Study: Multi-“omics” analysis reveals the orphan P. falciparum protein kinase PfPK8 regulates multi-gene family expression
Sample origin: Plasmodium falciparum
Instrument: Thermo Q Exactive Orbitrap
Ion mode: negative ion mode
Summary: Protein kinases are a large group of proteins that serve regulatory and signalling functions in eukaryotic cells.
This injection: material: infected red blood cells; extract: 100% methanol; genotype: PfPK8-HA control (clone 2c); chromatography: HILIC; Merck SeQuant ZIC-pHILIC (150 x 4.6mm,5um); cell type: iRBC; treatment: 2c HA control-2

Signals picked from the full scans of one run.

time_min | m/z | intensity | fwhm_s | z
14.93 | 810.238 | 1.0e5 | 11 | -
14.93 | 632.172 | 7.5e4 | 13 | -
14.93 | 154.077 | 7.4e4 | 23 | -
14.93 | 1023.400 | 6.2e4 | 6 | -
14.93 | 951.208 | 5.9e4 | 5 | -
14.95 | 444.104 | 2.8e5 | 11 | -
14.95 | 300.049 | 1.0e5 | 14 | -
14.95 | 241.217 | 8.5e4 | 49 | -
14.95 | 109.041 | 8.3e4 | 10 | -
14.95 | 993.305 | 5.7e4 | 7 | -
14.95 | 956.308 | 5.7e4 | 5 | -
14.95 | 146.025 | 5.3e4 | 6 | -
14.97 | 487.306 | 4.6e5 | 14 | -
14.97 | 515.328 | 2.4e5 | 15 | -
14.97 | 233.078 | 2.3e5 | 11 | -
14.97 | 300.132 | 2.2e5 | 9 | -
14.97 | 627.171 | 1.0e5 | 9 | -
14.97 | 327.141 | 9.2e4 | 8 | -
14.97 | 226.164 | 8.7e4 | 33 | -
14.97 | 265.021 | 8.2e4 | 9 | -
14.97 | 469.098 | 6.8e4 | 9 | -
14.97 | 533.176 | 5.6e4 | 10 | -
14.97 | 158.082 | 5.6e4 | 41 | -
14.97 | 835.234 | 5.0e4 | 8 | -
14.97 | 107.934 | 4.8e4 | 12 | -
14.98 | 217.083 | 2.2e5 | 11 | -
14.98 | 657.264 | 1.7e5 | 8 | 1
14.98 | 489.303 | 1.4e5 | 13 | -
14.98 | 541.204 | 8.2e4 | 7 | -
14.98 | 590.174 | 8.1e4 | 5 | -
14.98 | 351.109 | 8.0e4 | 11 | -
14.98 | 773.242 | 7.1e4 | 6 | -
14.98 | 679.246 | 6.9e4 | 7 | -
14.98 | 132.868 | 6.5e4 | 7 | -
14.98 | 134.865 | 5.5e4 | 9 | -
15.00 | 274.105 | 3.9e5 | 12 | -
15.00 | 146.059 | 3.2e5 | 11 | -
15.00 | 145.081 | 2.0e5 | 10 | -
15.00 | 112.977 | 1.8e5 | 25 | -
15.00 | 597.398 | 1.7e5 | 8 | 1
15.00 | 474.196 | 1.4e5 | 7 | -
15.00 | 125.036 | 5.2e4 | 7 | -
15.00 | 142.051 | 5.0e4 | 8 | -
15.00 | 706.151 | 4.9e4 | 4 | -
15.01 | 313.113 | 3.7e5 | 9 | -
15.01 | 167.044 | 2.9e5 | 12 | -
15.01 | 523.083 | 1.1e5 | 7 | -
15.01 | 496.180 | 9.8e4 | 7 | -
15.01 | 339.016 | 8.1e4 | 7 | -
15.01 | 329.087 | 7.4e4 | 6 | -
15.01 | 700.167 | 5.8e4 | 6 | -
15.01 | 156.067 | 5.1e4 | 16 | -
15.01 | 724.272 | 4.8e4 | 6 | -
15.01 | 153.092 | 4.8e4 | 19 | -
15.03 | 358.139 | 2.8e5 | 8 | 1
15.03 | 321.130 | 2.3e5 | 12 | 1
15.03 | 517.099 | 1.4e5 | 9 | 1
15.03 | 663.169 | 7.5e4 | 7 | -
15.03 | 149.009 | 7.2e4 | 41 | -
15.03 | 315.060 | 6.6e4 | 7 | -
15.05 | 612.123 | 2.1e5 | 10 | 1
15.05 | 341.109 | 1.4e5 | 12 | -
15.05 | 480.102 | 1.2e5 | 7 | -
15.05 | 352.057 | 6.9e4 | 6 | -
15.05 | 214.048 | 6.6e4 | 8 | -
15.05 | 103.999 | 6.1e4 | 39 | -
15.05 | 596.080 | 5.7e4 | 7 | -
15.05 | 193.051 | 5.4e4 | 35 | -
15.05 | 250.145 | 5.1e4 | 10 | -
15.05 | 183.018 | 5.1e4 | 8 | -
15.05 | 294.179 | 4.9e4 | 17 | -
15.06 | 402.199 | 2.1e5 | 10 | 1
15.06 | 112.994 | 2.0e5 | 13 | -
15.06 | 372.118 | 1.3e5 | 11 | -
15.06 | 277.115 | 9.6e4 | 7 | -
15.06 | 431.035 | 6.6e4 | 6 | -
15.06 | 642.134 | 5.1e4 | 4 | -
15.06 | 275.108 | 4.7e4 | 5 | -
15.08 | 633.170 | 1.1e5 | 10 | 1
15.08 | 299.097 | 9.7e4 | 8 | -
15.08 | 344.123 | 7.9e4 | 9 | -
15.08 | 397.133 | 5.6e4 | 7 | -
15.08 | 669.075 | 5.2e4 | 6 | -
15.10 | 314.112 | 2.6e5 | 17 | 1
15.10 | 192.991 | 1.8e5 | 13 | -
15.10 | 359.050 | 1.3e5 | 9 | -
15.10 | 384.099 | 9.8e4 | 13 | -
15.10 | 154.015 | 8.1e4 | 11 | -
15.10 | 138.980 | 7.6e4 | 13 | -
15.10 | 524.092 | 6.6e4 | 10 | -
15.10 | 460.055 | 5.4e4 | 8 | -
15.10 | 451.040 | 4.7e4 | 6 | -
15.11 | 229.092 | 2.2e5 | 16 | -
15.11 | 412.149 | 1.1e5 | 13 | -
15.11 | 612.030 | 8.3e4 | 6 | -
15.11 | 707.055 | 6.3e4 | 8 | -
15.11 | 480.055 | 5.9e4 | 9 | -
15.13 | 145.000 | 1.7e5 | 13 | -
15.13 | 399.081 | 1.6e5 | 9 | -
15.13 | 229.052 | 1.4e5 | 8 | -
15.13 | 315.012 | 1.3e5 | 9 | -
15.13 | 530.105 | 1.3e5 | 14 | -
15.13 | 466.087 | 9.2e4 | 9 | -
15.13 | 764.099 | 9.0e4 | 7 | -
15.13 | 328.080 | 7.6e4 | 12 | -
15.13 | 563.139 | 6.6e4 | 6 | -
15.13 | 670.167 | 5.0e4 | 8 | -
15.14 | 197.022 | 2.7e5 | 11 | -
15.14 | 258.038 | 2.5e5 | 11 | -
15.14 | 173.016 | 1.7e5 | 9 | -
15.14 | 564.123 | 1.6e5 | 9 | 1
15.14 | 335.074 | 1.2e5 | 9 | -
15.14 | 549.101 | 9.1e4 | 11 | -
15.14 | 279.233 | 7.5e4 | 28 | -
15.14 | 211.034 | 7.5e4 | 10 | -
15.14 | 379.111 | 6.8e4 | 9 | -
15.14 | 677.160 | 5.5e4 | 9 | -
15.16 | 777.105 | 1.2e5 | 9 | 1
15.16 | 259.057 | 8.7e4 | 10 | -
15.16 | 682.081 | 8.2e4 | 6 | 3
15.16 | 137.991 | 7.6e4 | 10 | -
15.16 | 113.072 | 6.6e4 | 14 | -
15.16 | 917.166 | 6.5e4 | 10 | -
15.16 | 132.043 | 6.2e4 | 14 | -
15.16 | 359.169 | 5.6e4 | 11 | -
15.16 | 95.025 | 5.5e4 | 6 | -
15.16 | 531.256 | 4.9e4 | 13 | -
15.16 | 193.123 | 4.9e4 | 11 | -
15.17 | 717.190 | 2.0e5 | 11 | -
15.17 | 112.998 | 9.3e4 | 9 | -
15.17 | 765.098 | 7.0e4 | 10 | -
15.17 | 419.142 | 6.9e4 | 9 | -
15.17 | 276.956 | 6.7e4 | 9 | -
15.17 | 247.049 | 6.4e4 | 15 | -
15.17 | 760.197 | 5.6e4 | 7 | -
15.19 | 597.350 | 4.4e5 | 16 | 1
15.19 | 229.107 | 3.4e5 | 12 | -
15.19 | 145.027 | 3.4e5 | 8 | -
15.19 | 313.081 | 3.3e5 | 11 | 1
15.19 | 619.154 | 2.9e5 | 10 | 1
15.19 | 145.005 | 2.9e5 | 6 | -
15.19 | 185.093 | 2.3e5 | 16 | 1
15.19 | 114.020 | 2.2e5 | 13 | -
15.19 | 681.419 | 2.1e5 | 18 | 1
15.19 | 633.122 | 1.4e5 | 10 | 1
15.19 | 625.035 | 8.6e4 | 11 | -
15.19 | 537.099 | 7.4e4 | 11 | -
15.19 | 101.031 | 5.7e4 | 9 | -
15.21 | 577.130 | 2.6e5 | 10 | 1
15.21 | 274.141 | 2.2e5 | 13 | 1
15.21 | 131.038 | 1.0e5 | 11 | -
15.21 | 493.062 | 9.8e4 | 11 | -
15.21 | 397.087 | 9.2e4 | 12 | -
15.21 | 695.087 | 9.1e4 | 10 | 1
15.21 | 167.997 | 6.1e4 | 11 | -
15.21 | 267.073 | 5.0e4 | 14 | -
15.21 | 479.094 | 4.9e4 | 9 | -
15.21 | 135.031 | 4.8e4 | 14 | -
15.22 | 251.065 | 1.6e5 | 16 | -
15.22 | 835.148 | 1.2e5 | 9 | 1
15.22 | 383.119 | 9.5e4 | 12 | -
15.22 | 831.232 | 7.3e4 | 9 | 1
15.22 | 718.194 | 6.7e4 | 9 | -
15.22 | 133.050 | 5.4e4 | 12 | -
15.22 | 215.029 | 5.4e4 | 14 | -
15.22 | 501.075 | 4.7e4 | 10 | -
15.24 | 145.029 | 1.9e5 | 10 | -
15.24 | 907.588 | 1.6e5 | 14 | 1
15.24 | 823.517 | 1.4e5 | 15 | 1
15.24 | 285.082 | 1.2e5 | 12 | -
15.24 | 369.022 | 9.2e4 | 16 | -
15.24 | 481.155 | 6.6e4 | 12 | -
15.25 | 260.089 | 2.7e5 | 15 | 1
15.25 | 241.089 | 2.5e5 | 13 | 2
15.25 | 459.102 | 2.1e5 | 10 | 1
15.25 | 375.033 | 1.6e5 | 10 | 1
15.25 | 276.084 | 1.4e5 | 13 | -
15.25 | 357.141 | 1.2e5 | 12 | -
15.25 | 191.020 | 8.1e4 | 12 | -
15.25 | 299.050 | 7.0e4 | 13 | -
15.25 | 127.897 | 6.5e4 | 6 | -
15.25 | 258.074 | 6.5e4 | 23 | -
15.25 | 171.026 | 6.2e4 | 14 | -
15.27 | 131.091 | 8.3e4 | 49 | -
15.27 | 577.060 | 8.0e4 | 10 | -
15.27 | 599.112 | 5.3e4 | 7 | -
15.27 | 214.145 | 4.9e4 | 13 | -
15.27 | 297.243 | 4.8e4 | 12 | -
15.27 | 481.085 | 4.8e4 | 8 | -
15.30 | 94.980 | 4.0e5 | 142 | -
15.30 | 153.028 | 2.2e5 | 17 | -
15.30 | 346.056 | 1.6e5 | 12 | -
15.30 | 166.996 | 1.1e5 | 13 | -
15.30 | 713.205 | 7.2e4 | 11 | 1
15.30 | 193.072 | 6.4e4 | 17 | -
15.30 | 666.250 | 5.5e4 | 14 | -
15.32 | 383.048 | 5.8e4 | 9 | -
15.34 | 505.166 | 1.1e5 | 11 | 1
15.34 | 412.078 | 6.4e4 | 11 | -
15.34 | 403.183 | 5.3e4 | 9 | -
15.35 | 100.986 | 1.9e5 | 19 | -
15.35 | 459.031 | 1.5e5 | 13 | 1
15.35 | 399.250 | 1.0e5 | 18 | 1
15.35 | 270.157 | 6.6e4 | 18 | -
15.37 | 487.306 | 4.1e5 | 10 | 1
15.37 | 102.056 | 3.5e5 | 13 | 1
15.37 | 740.497 | 3.1e5 | 14 | 1
15.37 | 181.072 | 2.6e5 | 14 | 1
15.37 | 241.156 | 1.2e5 | 32 | 1
15.37 | 213.161 | 1.1e5 | 33 | -
15.37 | 144.976 | 8.9e4 | 18 | -
15.37 | 116.960 | 7.8e4 | 18 | -
15.37 | 369.251 | 6.6e4 | 19 | 1
15.37 | 328.059 | 5.5e4 | 14 | -
15.37 | 228.988 | 5.3e4 | 17 | -
15.37 | 681.349 | 5.2e4 | 11 | -
15.37 | 90.971 | 5.2e4 | 14 | -
15.37 | 536.096 | 5.2e4 | 10 | -
15.37 | 160.949 | 5.0e4 | 16 | -
15.37 | 160.962 | 4.8e4 | 6 | -
15.37 | 154.050 | 4.7e4 | 9 | -
15.38 | 713.474 | 1.7e5 | 8 | 1
15.38 | 176.044 | 1.4e5 | 9 | 1
15.38 | 453.335 | 4.7e4 | 16 | -
15.40 | 161.046 | 7.6e4 | 20 | -
15.40 | 103.004 | 6.2e4 | 16 | -
15.40 | 326.134 | 6.1e4 | 8 | -
15.42 | 415.146 | 7.6e4 | 14 | -
15.42 | 274.021 | 6.6e4 | 5 | -
15.42 | 343.125 | 6.1e4 | 13 | -
15.43 | 290.100 | 2.2e5 | 10 | 1
15.43 | 112.994 | 2.0e5 | 7 | -
15.43 | 209.070 | 1.9e5 | 12 | -
15.43 | 112.975 | 1.2e5 | 12 | -
15.43 | 340.128 | 1.1e5 | 7 | -
15.43 | 348.971 | 8.3e4 | 5 | -
15.43 | 180.952 | 6.0e4 | 8 | -
15.43 | 581.161 | 5.7e4 | 6 | -
15.43 | 229.022 | 5.0e4 | 12 | -
15.45 | 549.305 | 3.0e5 | 5 | 1
15.45 | 252.039 | 2.2e5 | 6 | -
15.45 | 280.036 | 2.0e5 | 7 | -
15.45 | 775.475 | 1.7e5 | 16 | 1
15.45 | 228.063 | 1.6e5 | 11 | -
15.45 | 404.053 | 1.5e5 | 6 | -
15.45 | 118.952 | 1.2e5 | 6 | -
15.45 | 232.903 | 9.6e4 | 6 | -
15.45 | 331.055 | 8.6e4 | 6 | -
15.45 | 308.058 | 7.5e4 | 16 | -
15.45 | 136.950 | 7.5e4 | 10 | -
15.45 | 136.962 | 7.1e4 | 6 | -
15.45 | 152.986 | 6.6e4 | 9 | -
15.45 | 446.948 | 5.8e4 | 4 | -
15.47 | 254.913 | 3.4e5 | 6 | -
15.47 | 344.050 | 3.0e5 | 8 | -
15.47 | 96.960 | 2.1e5 | 4 | -
15.47 | 174.947 | 1.4e5 | 8 | -
15.47 | 532.840 | 1.0e5 | 5 | -
15.47 | 198.918 | 9.5e4 | 7 | -
15.47 | 378.013 | 8.8e4 | 6 | -
15.47 | 434.865 | 7.6e4 | 4 | -
15.47 | 216.917 | 7.2e4 | 5 | -
15.47 | 413.215 | 6.7e4 | 13 | -
15.47 | 388.076 | 6.5e4 | 4 | -
15.47 | 544.924 | 6.2e4 | 4 | -
15.47 | 317.040 | 6.2e4 | 4 | -
15.47 | 647.284 | 5.7e4 | 6 | -
15.47 | 352.890 | 5.2e4 | 4 | -
15.47 | 634.058 | 4.9e4 | 4 | -
15.47 | 873.455 | 4.8e4 | 4 | -
15.48 | 424.966 | 4.1e5 | 7 | -
15.48 | 334.880 | 3.1e5 | 8 | -
15.48 | 475.990 | 1.3e5 | 8 | -
15.48 | 236.903 | 1.1e5 | 9 | -
15.48 | 573.966 | 1.0e5 | 10 | -
15.48 | 671.944 | 7.6e4 | 9 | -
15.48 | 630.817 | 7.4e4 | 5 | -
15.48 | 442.028 | 6.9e4 | 5 | -
15.48 | 732.035 | 5.8e4 | 5 | -
15.48 | 268.983 | 4.7e4 | 6 | -
15.50 | 112.977 | 2.3e5 | 34 | -
15.50 | 428.856 | 1.4e5 | 14 | -
15.50 | 526.832 | 1.2e5 | 7 | -
15.50 | 330.880 | 1.1e5 | 6 | -
15.50 | 432.856 | 8.3e4 | 7 | -
15.50 | 247.077 | 4.9e4 | 9 | -
15.52 | 624.807 | 1.3e5 | 9 | -
15.52 | 474.185 | 1.1e5 | 13 | -
15.52 | 534.805 | 7.9e4 | 9 | -
15.52 | 612.802 | 5.7e4 | 11 | -
15.53 | 510.859 | 4.8e5 | 12 | -
15.53 | 96.958 | 3.1e5 | 8 | -
15.53 | 608.836 | 2.6e5 | 13 | -
15.53 | 706.812 | 1.8e5 | 12 | -
15.53 | 610.989 | 1.2e5 | 14 | -
15.53 | 615.976 | 1.0e5 | 5 | -
15.53 | 605.957 | 1.0e5 | 9 | -
15.53 | 703.934 | 7.9e4 | 4 | -
15.53 | 522.942 | 7.6e4 | 8 | -
15.53 | 416.848 | 6.1e4 | 9 | -
15.55 | 133.003 | 3.5e5 | 7 | -
15.55 | 312.025 | 2.3e5 | 12 | -
15.55 | 514.824 | 1.2e5 | 14 | -
15.55 | 507.979 | 1.2e5 | 10 | -
15.55 | 804.789 | 1.1e5 | 10 | -
15.55 | 298.858 | 1.1e5 | 4 | -
15.55 | 480.982 | 1.1e5 | 12 | -
15.55 | 708.964 | 1.1e5 | 7 | -
15.55 | 806.756 | 8.0e4 | 9 | -
15.55 | 120.067 | 7.1e4 | 14 | -
15.57 | 435.119 | 1.3e5 | 11 | -
15.57 | 588.859 | 1.2e5 | 11 | -
15.57 | 892.851 | 1.0e5 | 11 | -
15.57 | 311.169 | 8.1e4 | 12 | -
15.57 | 902.765 | 7.0e4 | 12 | -
15.58 | 791.322 | 2.7e5 | 11 | -
15.58 | 513.012 | 2.4e5 | 12 | -
15.58 | 196.895 | 1.5e5 | 10 | -
15.58 | 417.033 | 4.7e4 | 5 | -
15.60 | 292.889 | 4.0e5 | 16 | -
15.60 | 880.785 | 3.4e5 | 11 | -
15.60 | 135.018 | 3.1e5 | 15 | -
15.60 | 292.880 | 2.9e5 | 7 | -
15.60 | 978.764 | 2.4e5 | 9 | -
15.60 | 794.875 | 2.1e5 | 9 | -
15.60 | 176.949 | 2.0e5 | 9 | -
15.60 | 490.882 | 1.6e5 | 13 | -
15.60 | 517.999 | 1.6e5 | 11 | -
15.60 | 1036.265 | 1.3e5 | 4 | -
15.60 | 292.977 | 1.3e5 | 11 | -
15.60 | 987.277 | 1.2e5 | 7 | -
15.60 | 933.306 | 1.1e5 | 7 | -
15.60 | 513.824 | 9.1e4 | 11 | -
15.60 | 990.830 | 5.1e4 | 11 | -
15.61 | 237.091 | 4.4e5 | 11 | -
15.61 | 742.335 | 1.9e5 | 7 | -
15.61 | 210.963 | 1.4e5 | 11 | -
15.61 | 941.840 | 1.4e5 | 7 | -
15.63 | 840.311 | 2.6e5 | 8 | -
15.63 | 889.301 | 2.5e5 | 7 | -
15.63 | 835.330 | 1.3e5 | 7 | -
15.63 | 696.899 | 1.3e5 | 7 | -
15.63 | 112.975 | 1.2e5 | 11 | -
15.63 | 328.968 | 5.4e4 | 13 | -
15.63 | 261.028 | 4.8e4 | 12 | -
15.64 | 745.888 | 1.4e5 | 9 | -
15.64 | 938.289 | 1.4e5 | 7 | -
15.64 | 142.975 | 1.2e5 | 7 | -
15.64 | 1076.739 | 9.4e4 | 8 | -
15.64 | 1085.253 | 5.4e4 | 7 | -
15.66 | 194.917 | 1.6e5 | 7 | -
15.66 | 202.012 | 1.6e5 | 10 | -
15.66 | 843.863 | 1.5e5 | 12 | -
15.66 | 360.141 | 1.2e5 | 10 | -
15.66 | 951.298 | 8.7e4 | 4 | -
15.66 | 488.848 | 5.7e4 | 5 | -
15.67 | 755.341 | 1.7e5 | 6 | -
15.67 | 132.998 | 1.3e5 | 10 | -
15.67 | 706.353 | 1.2e5 | 4 | -
15.67 | 99.045 | 7.7e4 | 3 | -
15.67 | 292.870 | 5.3e4 | 6 | -
15.67 | 176.911 | 4.8e4 | 6 | -
15.69 | 923.827 | 3.1e5 | 7 | -
15.69 | 804.330 | 2.8e5 | 6 | -
15.69 | 853.318 | 2.2e5 | 5 | -
15.69 | 902.307 | 2.2e5 | 5 | -
15.69 | 133.029 | 2.1e5 | 14 | -
15.69 | 1021.804 | 1.8e5 | 6 | -
15.69 | 133.031 | 1.4e5 | 7 | -
15.69 | 132.996 | 1.0e5 | 16 | -
15.69 | 116.007 | 9.6e4 | 11 | -
15.69 | 370.234 | 8.8e4 | 8 | -
15.69 | 972.816 | 8.7e4 | 6 | -
15.69 | 865.386 | 7.4e4 | 6 | -
15.69 | 555.865 | 7.3e4 | 18 | -
15.71 | 356.999 | 4.2e5 | 15 | -
15.71 | 776.863 | 2.5e5 | 6 | -
15.71 | 874.838 | 1.8e5 | 5 | -
15.71 | 358.126 | 9.9e4 | 24 | -
15.71 | 678.885 | 6.5e4 | 5 | -
15.71 | 166.975 | 6.5e4 | 12 | -
15.71 | 847.829 | 5.4e4 | 5 | -
15.73 | 1064.847 | 1.5e5 | 6 | -
15.73 | 454.976 | 1.1e5 | 11 | -
15.73 | 945.350 | 9.8e4 | 5 | -
15.73 | 787.853 | 6.2e4 | 4 | -
15.73 | 457.888 | 5.5e4 | 9 | -
15.74 | 966.870 | 3.7e5 | 6 | -
15.74 | 140.000 | 3.3e5 | 5 | -
15.74 | 140.022 | 2.4e5 | 4 | -
15.74 | 798.383 | 2.3e5 | 5 | -
15.74 | 847.371 | 2.1e5 | 6 | -
15.74 | 896.362 | 1.6e5 | 5 | -
15.74 | 651.878 | 1.3e5 | 21 | -
15.74 | 112.997 | 9.9e4 | 7 | -
15.74 | 1205.869 | 7.5e4 | 7 | -
15.74 | 907.350 | 6.7e4 | 4 | -
15.76 | 1009.912 | 3.0e5 | 8 | -
15.76 | 749.394 | 2.2e5 | 6 | -
15.76 | 988.391 | 2.0e5 | 6 | -
